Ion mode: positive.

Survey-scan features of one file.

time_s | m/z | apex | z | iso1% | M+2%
997 | 565.548 | 2.7e1 | - | - | -
997 | 688.664 | 2.5e1 | - | - | -
997 | 627.542 | 2.3e1 | - | - | -
997 | 556.567 | 2.2e1 | - | - | -
997 | 112.085 | 2.2e1 | - | - | -
997 | 552.535 | 4.7e1 | - | - | -
997 | 623.609 | 2.9e1 | - | - | -
997 | 649.627 | 2.7e1 | - | - | -
997 | 158.970 | 8.7e0 | - | - | -
997 | 482.819 | 7.1e0 | - | - | -
998 | 637.618 | 3.2e1 | - | - | -
998 | 607.591 | 3.1e1 | - | - | -
998 | 429.304 | 2.0e1 | - | - | -
998 | 705.524 | 1.9e1 | - | - | -
998 | 506.467 | 1.5e1 | - | - | -
998 | 511.478 | 1.4e1 | - | - | -
998 | 443.329 | 2.6e1 | - | - | -
999 | 590.553 | 5.1e1 | - | - | -
999 | 385.279 | 3.5e1 | - | - | -
999 | 540.548 | 3.2e1 | - | - | -
999 | 645.609 | 2.2e1 | - | - | -
999 | 570.466 | 1.8e1 | - | - | -
999 | 764.520 | 1.6e1 | - | - | -
999 | 726.632 | 1.5e1 | - | - | -
1000 | 406.330 | 4.8e1 | - | - | -
1000 | 554.546 | 4.2e1 | - | - | -
1000 | 136.022 | 1.5e1 | - | - | -
1000 | 717.571 | 1.1e1 | - | - | -
1000 | 563.518 | 3.1e1 | - | - | -
1000 | 674.655 | 2.5e1 | - | - | -
1000 | 559.495 | 2.4e1 | - | - | -
1000 | 539.531 | 2.2e1 | - | - | -
1000 | 496.475 | 2.2e1 | - | - | -
1000 | 670.621 | 2.0e1 | - | - | -
1000 | 585.507 | 1.7e1 | - | - | -
1000 | 665.413 | 1.6e1 | - | - | -
1000 | 702.517 | 1.2e1 | - | - | -
1001 | 602.550 | 3.9e1 | - | - | -
1001 | 146.982 | 3.5e1 | - | - | -
1001 | 509.481 | 2.3e1 | - | - | -
